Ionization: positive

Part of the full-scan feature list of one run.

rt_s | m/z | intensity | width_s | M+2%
293 | 207.481 | 4.0e2 | 3 | -
293 | 1074.124 | 3.7e2 | 5 | -
293 | 175.038 | 3.2e2 | 4 | -
293 | 703.124 | 2.9e2 | 4 | -
293 | 681.144 | 2.6e2 | 3 | -
293 | 512.191 | 2.0e2 | 5 | -
293 | 1385.236 | 1.9e2 | 4 | -
293 | 987.166 | 1.7e2 | 2 | 30
293 | 1414.194 | 1.5e2 | 3 | -
293 | 379.034 | 1.5e2 | 5 | -
293 | 647.105 | 2.1e3 | 4 | 11
293 | 340.072 | 8.6e2 | 5 | -
293 | 225.076 | 3.6e2 | 4 | -
293 | 325.052 | 3.0e2 | 5 | -
293 | 679.128 | 2.7e2 | 3 | -
293 | 517.121 | 2.4e2 | 4 | 11
293 | 392.038 | 1.7e2 | 6 | -
293 | 633.091 | 1.6e2 | 4 | -
293 | 719.088 | 1.5e2 | 4 | -
293 | 363.062 | 1.4e2 | 9 | -
294 | 383.104 | 1.6e2 | 5 | -
296 | 365.165 | 2.8e2 | 4 | -
297 | 734.058 | 3.5e2 | 4 | -
298 | 207.055 | 1.4e3 | 4 | -
298 | 735.064 | 7.0e2 | 4 | -
298 | 358.107 | 6.9e2 | 4 | -
298 | 705.105 | 3.4e2 | 4 | -
298 | 435.015 | 3.3e2 | 5 | -
298 | 394.999 | 2.7e2 | 5 | -
298 | 737.069 | 2.0e2 | 4 | -
298 | 365.040 | 1.6e2 | 5 | -
298 | 436.020 | 2.0e2 | 6 | -
300 | 934.263 | 1.4e2 | 4 | 19
300 | 1181.258 | 4.7e2 | 5 | 27
323 | 401.152 | 1.6e2 | 5 | -
323 | 700.204 | 2.1e2 | 7 | -
325 | 575.160 | 1.7e3 | 5 | 9
325 | 465.083 | 1.3e3 | 5 | 10
325 | 1202.352 | 2.2e2 | 5 | 25
327 | 592.162 | 1.7e2 | 5 | -
343 | 369.110 | 4.1e2 | 7 | -
354 | 236.112 | 5.0e2 | 8 | -
354 | 398.159 | 3.0e2 | 6 | -
354 | 451.071 | 2.0e2 | 3 | -
354 | 451.068 | 1.9e2 | 7 | -
369 | 575.157 | 1.7e2 | 10 | -
375 | 575.164 | 1.6e2 | 14 | -
380 | 543.194 | 1.8e2 | 9 | -
427 | 201.048 | 1.5e2 | 11 | -
516 | 158.962 | 2.8e2 | 369 | -
536 | 387.168 | 1.9e3 | 14 | -
536 | 404.199 | 5.2e2 | 5 | 6
536 | 790.356 | 3.9e2 | 4 | 15
536 | 418.214 | 3.8e2 | 32 | -
536 | 105.070 | 2.5e2 | 9 | -
536 | 474.238 | 1.9e2 | 10 | -
536 | 121.065 | 1.8e2 | 7 | -
536 | 267.120 | 1.7e2 | 6 | -
537 | 432.230 | 1.5e2 | 30 | -
741 | 484.374 | 1.5e2 | 41 | -
849 | 614.468 | 1.4e2 | 41 | -
876 | 637.266 | 1.9e2 | 8 | -
882 | 637.277 | 1.9e2 | 4 | -
891 | 282.274 | 3.2e2 | 8 | -
898 | 282.276 | 3.4e2 | 11 | -
902 | 609.254 | 2.8e2 | 13 | -
902 | 623.264 | 6.1e2 | 12 | -
903 | 1241.494 | 3.8e2 | 11 | -
904 | 621.249 | 5.5e3 | 12 | -
904 | 796.501 | 1.4e2 | 10 | -
905 | 643.239 | 1.5e2 | 11 | -
905 | 610.258 | 1.4e2 | 11 | -
906 | 620.246 | 1.8e3 | 13 | -
907 | 622.260 | 2.4e3 | 12 | -
907 | 482.438 | 2.1e2 | 6 | -
907 | 496.465 | 1.6e2 | 4 | -
907 | 1243.500 | 1.5e2 | 11 | -
908 | 677.174 | 2.0e2 | 11 | -
909 | 492.444 | 1.5e2 | 43 | -
910 | 480.444 | 1.5e2 | 46 | -
911 | 141.985 | 1.7e2 | 10 | -
912 | 496.465 | 1.5e2 | 3 | -
913 | 508.476 | 1.9e2 | 16 | -
915 | 112.016 | 5.6e2 | 58 | -
915 | 139.989 | 3.1e2 | 55 | -
915 | 100.509 | 2.8e2 | 52 | -
915 | 494.459 | 1.8e2 | 84 | -
915 | 143.962 | 1.6e2 | 63 | -
915 | 182.965 | 1.6e2 | 56 | -
916 | 111.523 | 2.0e2 | 50 | -
916 | 589.231 | 1.4e2 | 10 | -
917 | 593.259 | 2.1e3 | 10 | 11
917 | 141.983 | 1.6e2 | 23 | -
917 | 778.487 | 1.6e2 | 8 | -
918 | 111.017 | 9.4e2 | 136 | -
918 | 184.986 | 2.8e2 | 84 | -
918 | 592.253 | 2.0e2 | 10 | -
921 | 572.465 | 1.4e2 | 4 | -
922 | 186.982 | 1.4e2 | 60 | -
924 | 528.413 | 1.5e2 | 7 | -
925 | 532.474 | 1.4e2 | 31 | -
925 | 496.471 | 2.1e2 | 18 | -
925 | 528.408 | 1.4e2 | 40 | -
927 | 506.459 | 1.8e2 | 65 | -
930 | 564.532 | 1.6e2 | 24 | -
933 | 482.440 | 2.3e2 | 4 | -
938 | 572.462 | 1.8e2 | 8 | -
939 | 508.473 | 2.2e2 | 56 | -
940 | 532.471 | 1.6e2 | 8 | -
940 | 338.337 | 1.5e2 | 12 | -
941 | 570.458 | 1.8e2 | 25 | -
941 | 496.468 | 2.2e2 | 10 | -
942 | 669.276 | 2.0e2 | 6 | -
942 | 532.475 | 1.5e2 | 4 | -
942 | 669.269 | 2.0e2 | 5 | -
942 | 566.546 | 1.6e2 | 30 | -
943 | 538.518 | 2.3e2 | 28 | -
943 | 548.503 | 2.3e2 | 65 | -
944 | 524.504 | 2.2e2 | 52 | -
944 | 594.576 | 1.5e2 | 21 | -
944 | 606.575 | 1.6e2 | 26 | -
945 | 440.358 | 1.8e2 | 7 | -
945 | 551.511 | 1.5e2 | 5 | -
945 | 608.588 | 1.4e2 | 17 | -
946 | 484.381 | 1.9e2 | 4 | -
946 | 536.504 | 2.5e2 | 66 | -
946 | 395.215 | 2.0e2 | 9 | -
946 | 560.501 | 1.7e2 | 86 | -
947 | 932.604 | 1.4e2 | 14 | -
947 | 562.518 | 2.1e2 | 61 | -
948 | 534.488 | 2.1e2 | 67 | -
948 | 520.472 | 1.9e2 | 43 | -
948 | 570.455 | 1.9e2 | 18 | -
948 | 574.511 | 1.7e2 | 5 | -
948 | 572.456 | 2.2e2 | 4 | -
949 | 522.489 | 2.3e2 | 72 | -
949 | 526.521 | 1.5e2 | 25 | -
949 | 440.355 | 2.0e2 | 37 | -
949 | 537.502 | 1.4e2 | 15 | -
950 | 538.518 | 2.5e2 | 26 | -
950 | 564.534 | 2.3e2 | 72 | -
950 | 408.923 | 1.7e2 | 10 | 52
950 | 550.519 | 2.5e2 | 62 | -
950 | 588.531 | 1.5e2 | 54 | -
951 | 586.490 | 1.5e2 | 4 | -
952 | 546.486 | 1.7e2 | 66 | -
953 | 510.485 | 2.2e2 | 62 | -
953 | 540.533 | 1.7e2 | 49 | -
953 | 468.407 | 1.8e2 | 8 | -
954 | 524.497 | 2.2e2 | 5 | -
954 | 614.495 | 2.2e2 | 3 | -
955 | 531.401 | 2.7e2 | 7 | -
956 | 590.548 | 1.9e2 | 59 | -
957 | 554.548 | 1.7e2 | 33 | -
959 | 440.354 | 1.9e2 | 4 | -
960 | 623.270 | 3.7e3 | 6 | 10
960 | 566.546 | 2.3e2 | 25 | -
960 | 645.255 | 1.7e2 | 5 | -
960 | 622.262 | 1.4e3 | 7 | -
960 | 284.293 | 2.8e2 | 10 | -
961 | 310.301 | 1.4e3 | 9 | -
961 | 568.561 | 1.6e2 | 44 | -
962 | 311.311 | 4.4e2 | 8 | -
962 | 552.533 | 2.3e2 | 63 | -
962 | 576.530 | 2.1e2 | 62 | -
963 | 566.545 | 2.1e2 | 91 | -
963 | 604.562 | 1.6e2 | 40 | -
964 | 578.548 | 2.2e2 | 59 | -
965 | 594.575 | 1.7e2 | 65 | -
965 | 620.590 | 1.5e2 | 18 | -
965 | 454.371 | 1.4e2 | 10 | -
967 | 614.493 | 2.2e2 | 5 | -
968 | 602.545 | 1.5e2 | 71 | -
969 | 574.515 | 1.5e2 | 16 | -
969 | 570.451 | 1.8e2 | 7 | -
969 | 454.376 | 1.6e2 | 10 | -
970 | 580.562 | 2.1e2 | 52 | -
970 | 336.319 | 5.2e2 | 7 | -
971 | 496.463 | 1.7e2 | 9 | -
971 | 658.499 | 1.5e2 | 22 | -
973 | 592.562 | 2.1e2 | 76 | -
973 | 554.549 | 1.5e2 | 10 | 33
974 | 440.352 | 2.2e2 | 22 | -
974 | 445.319 | 1.4e2 | 36 | -
975 | 614.487 | 1.9e2 | 4 | -
975 | 570.456 | 1.8e2 | 8 | -
975 | 538.514 | 1.9e2 | 3 | -
976 | 628.182 | 2.2e2 | 4 | -
976 | 600.492 | 1.5e2 | 6 | -
977 | 482.411 | 1.7e2 | 3 | -
978 | 621.260 | 1.9e2 | 7 | -
979 | 638.263 | 2.9e2 | 6 | -
979 | 1213.514 | 1.1e4 | 3 | -
979 | 608.264 | 8.0e3 | 4 | -
979 | 608.004 | 5.0e3 | 3 | -
979 | 607.864 | 2.8e3 | 4 | -
979 | 609.290 | 2.5e3 | 6 | -
979 | 607.650 | 1.5e3 | 4 | -
979 | 655.261 | 1.3e3 | 6 | 19
979 | 639.267 | 1.3e3 | 6 | 17
979 | 622.267 | 4.6e2 | 5 | -
979 | 1819.809 | 4.6e2 | 4 | 82
979 | 1261.521 | 4.3e2 | 5 | 48
979 | 1229.532 | 4.2e2 | 5 | 35
979 | 1235.522 | 3.7e2 | 5 | 40
979 | 608.997 | 3.1e2 | 2 | -
979 | 606.588 | 2.3e2 | 6 | -
979 | 694.272 | 2.1e2 | 5 | -
979 | 608.846 | 2.0e2 | 6 | -
979 | 1279.529 | 2.0e2 | 5 | -
979 | 609.539 | 1.5e2 | 5 | -
980 | 1214.534 | 1.0e4 | 5 | 9
980 | 606.267 | 2.4e3 | 9 | -
980 | 623.274 | 6.0e2 | 6 | 13
980 | 1245.523 | 3.7e2 | 4 | 45
980 | 673.274 | 3.5e2 | 5 | 19
980 | 671.257 | 3.3e2 | 6 | -
980 | 1277.512 | 1.6e2 | 5 | -
980 | 701.269 | 1.5e2 | 6 | 55
980 | 687.252 | 1.4e2 | 6 | -
980 | 1212.530 | 8.2e2 | 6 | -
980 | 705.261 | 1.6e2 | 6 | -
981 | 609.551 | 1.4e2 | 4 | -
982 | 610.292 | 3.7e2 | 7 | -
982 | 876.635 | 2.3e2 | 7 | 25
982 | 920.661 | 1.9e2 | 8 | -
983 | 926.557 | 1.9e3 | 5 | 19
983 | 585.441 | 3.6e2 | 4 | -
983 | 900.502 | 2.8e2 | 5 | 18
983 | 586.452 | 2.5e2 | 4 | -
983 | 482.414 | 1.7e2 | 4 | -
983 | 604.559 | 1.5e2 | 6 | -
983 | 931.510 | 4.8e2 | 4 | 22
983 | 832.611 | 2.6e2 | 8 | 28
983 | 860.466 | 1.9e2 | 4 | -
983 | 940.567 | 1.6e2 | 5 | -
983 | 572.440 | 1.5e2 | 4 | -
984 | 454.368 | 1.5e2 | 14 | -
985 | 538.516 | 1.5e2 | 13 | -
986 | 788.588 | 3.2e2 | 9 | -
987 | 526.422 | 1.7e2 | 40 | -
988 | 789.592 | 1.6e2 | 9 | -
988 | 526.417 | 1.7e2 | 8 | -
988 | 793.543 | 1.5e2 | 9 | -
989 | 744.564 | 4.0e2 | 8 | -
989 | 101.070 | 4.3e2 | 138 | -
990 | 604.557 | 1.4e2 | 5 | -
990 | 618.574 | 1.4e2 | 20 | -
990 | 745.567 | 1.8e2 | 8 | -
991 | 700.542 | 4.2e2 | 9 | -
991 | 608.596 | 1.5e2 | 7 | -
991 | 702.530 | 1.4e2 | 18 | -
991 | 447.315 | 2.8e2 | 4 | -
991 | 578.548 | 1.6e2 | 16 | -
993 | 656.518 | 4.7e2 | 8 | -
993 | 614.493 | 2.2e2 | 4 | -
993 | 600.493 | 1.6e2 | 8 | -
993 | 550.515 | 1.6e2 | 10 | -
994 | 572.437 | 1.8e2 | 7 | -
994 | 454.369 | 1.8e2 | 21 | -
994 | 612.494 | 4.2e2 | 8 | -
994 | 614.480 | 2.2e2 | 16 | -
994 | 657.520 | 2.1e2 | 6 | -
995 | 562.513 | 1.5e2 | 12 | -
995 | 573.441 | 1.7e2 | 7 | -
995 | 614.170 | 1.5e2 | 8 | -
996 | 610.169 | 1.5e3 | 8 | 44
996 | 624.187 | 2.2e2 | 8 | -
996 | 570.455 | 2.1e2 | 16 | -
996 | 525.455 | 1.7e2 | 4 | -
996 | 606.580 | 1.6e2 | 5 | -
996 | 617.458 | 1.4e2 | 9 | -
996 | 568.467 | 3.6e2 | 8 | -
996 | 396.328 | 1.5e2 | 36 | -
996 | 625.189 | 1.5e2 | 8 | -
997 | 410.344 | 1.4e2 | 39 | -
998 | 524.458 | 3.4e2 | 6 | -
998 | 468.389 | 1.5e2 | 5 | -
998 | 480.424 | 1.9e2 | 19 | -
998 | 529.407 | 1.9e2 | 8 | -
999 | 494.443 | 1.5e2 | 19 | -
999 | 485.375 | 2.0e2 | 32 | -
999 | 566.540 | 1.7e2 | 14 | -
999 | 592.556 | 1.7e2 | 6 | -
1000 | 391.274 | 1.8e3 | 5 | -
1000 | 392.282 | 6.1e2 | 5 | -
1000 | 149.024 | 4.6e2 | 5 | -
1000 | 803.522 | 2.7e2 | 3 | 23
1000 | 279.157 | 2.6e2 | 6 | -
1000 | 441.353 | 1.6e2 | 27 | -
1000 | 167.035 | 1.5e2 | 5 | -
1001 | 413.261 | 5.2e2 | 5 | -
1002 | 371.308 | 2.9e2 | 4 | -
1002 | 393.298 | 2.4e2 | 9 | -
1003 | 700.559 | 1.5e2 | 18 | -
1004 | 538.507 | 1.7e2 | 5 | -
1005 | 498.391 | 1.4e2 | 79 | -
1005 | 564.525 | 1.6e2 | 4 | -
1006 | 573.453 | 1.4e2 | 4 | -
1007 | 526.423 | 1.8e2 | 21 | -
1007 | 357.259 | 1.5e2 | 20 | -
1008 | 570.449 | 1.9e2 | 4 | -
1008 | 600.489 | 1.6e2 | 7 | -
1008 | 618.571 | 1.6e2 | 4 | -
1009 | 468.395 | 1.5e2 | 6 | -
1010 | 608.585 | 1.5e2 | 14 | -
1011 | 658.504 | 2.1e2 | 12 | -
1011 | 536.499 | 1.6e2 | 31 | -
1011 | 622.602 | 1.5e2 | 11 | -
1012 | 539.152 | 1.8e2 | 6 | -
1012 | 578.544 | 1.7e2 | 7 | -
1012 | 536.153 | 1.1e3 | 6 | 40
1013 | 622.591 | 1.6e2 | 11 | -
1014 | 564.531 | 2.0e2 | 10 | -
1016 | 703.402 | 2.0e2 | 5 | -
1016 | 618.576 | 1.5e2 | 8 | -
1016 | 769.468 | 1.3e3 | 7 | 16
1016 | 738.459 | 8.6e2 | 6 | 15
1016 | 720.397 | 3.1e2 | 6 | -
1016 | 760.428 | 2.6e2 | 7 | -
1016 | 743.422 | 2.5e2 | 4 | -
1016 | 800.463 | 2.1e2 | 6 | -
1016 | 772.472 | 2.1e2 | 6 | -
1016 | 578.546 | 1.9e2 | 8 | -
1016 | 564.524 | 1.8e2 | 3 | -
1017 | 698.430 | 4.9e2 | 5 | -
1017 | 747.492 | 4.0e2 | 5 | -
1017 | 785.440 | 3.3e2 | 7 | -
1017 | 743.417 | 2.9e2 | 8 | -
1017 | 614.495 | 2.1e2 | 4 | -
1017 | 570.453 | 2.1e2 | 12 | -
1017 | 335.269 | 1.6e2 | 7 | -
1017 | 768.478 | 1.6e2 | 5 | -
1017 | 764.504 | 9.1e3 | 5 | -
1017 | 765.517 | 4.0e3 | 5 | 8
1017 | 585.437 | 2.9e3 | 4 | -
1017 | 778.527 | 2.4e3 | 4 | 15
1017 | 834.550 | 1.4e3 | 3 | 26
1017 | 1510.985 | 1.1e3 | 4 | 53
1017 | 792.541 | 8.5e2 | 4 | -
1017 | 848.559 | 6.1e2 | 4 | 16
1017 | 808.529 | 5.2e2 | 5 | 57
1017 | 847.545 | 5.0e2 | 4 | -
1017 | 831.551 | 4.8e2 | 4 | -
1017 | 747.486 | 4.3e2 | 4 | 24
1017 | 1515.943 | 4.2e2 | 5 | 51
1017 | 815.508 | 3.9e2 | 4 | -
1017 | 826.524 | 2.7e2 | 4 | -
1017 | 817.534 | 2.7e2 | 4 | -
1017 | 567.432 | 2.5e2 | 5 | -
1017 | 752.475 | 2.4e2 | 5 | -
1017 | 568.450 | 1.8e2 | 6 | -
1017 | 781.510 | 1.7e2 | 4 | -
1017 | 729.477 | 1.7e2 | 4 | -
1017 | 821.500 | 1.6e2 | 4 | -
1017 | 712.447 | 1.5e2 | 6 | -
1018 | 790.524 | 6.3e2 | 5 | -
1018 | 815.515 | 3.4e2 | 5 | -
1018 | 541.397 | 1.6e2 | 4 | -
1019 | 786.449 | 2.0e2 | 6 | -
1019 | 1084.806 | 9.9e2 | 4 | 27
1019 | 663.379 | 1.4e2 | 5 | -
1020 | 952.569 | 2.2e2 | 4 | -
1020 | 702.197 | 1.5e2 | 3 | -
1020 | 582.580 | 1.4e2 | 8 | -
1021 | 338.311 | 2.6e3 | 4 | -
1021 | 675.658 | 2.2e3 | 4 | 16
1021 | 338.780 | 8.6e2 | 3 | -
1021 | 338.869 | 7.6e2 | 4 | -
1021 | 338.622 | 2.6e2 | 4 | -
1021 | 339.335 | 1.8e3 | 5 | -
1021 | 340.354 | 3.1e2 | 5 | -
1021 | 321.312 | 3.0e2 | 5 | -
1021 | 228.196 | 2.9e2 | 5 | -
1021 | 790.541 | 1.5e2 | 3 | -
1022 | 582.574 | 1.7e2 | 20 | -
1022 | 957.575 | 1.5e2 | 7 | -
1022 | 954.586 | 1.6e3 | 7 | 22
1022 | 613.477 | 2.8e2 | 9 | -
1022 | 312.324 | 1.8e2 | 5 | -
1022 | 969.606 | 1.7e2 | 9 | -
1022 | 587.473 | 1.5e2 | 2 | -
1022 | 522.484 | 1.5e2 | 20 | -
1023 | 959.541 | 7.1e2 | 9 | 21
1023 | 975.517 | 1.4e2 | 9 | -
1023 | 578.540 | 2.1e2 | 6 | -
1023 | 482.408 | 2.1e2 | 12 | -
1023 | 563.484 | 1.9e2 | 9 | -
1023 | 656.544 | 1.6e2 | 7 | -
1023 | 1024.625 | 1.4e2 | 7 | -
1023 | 574.516 | 1.4e2 | 12 | -
1024 | 928.538 | 3.2e2 | 10 | 24
1024 | 484.377 | 3.1e2 | 137 | 20
1024 | 614.483 | 3.0e2 | 7 | -
1024 | 528.405 | 2.6e2 | 128 | -
1024 | 968.600 | 2.5e2 | 9 | -
1024 | 454.385 | 2.4e2 | 7 | -
1024 | 580.558 | 2.1e2 | 31 | -
1024 | 933.495 | 2.0e2 | 10 | -
1024 | 607.557 | 1.6e2 | 5 | -
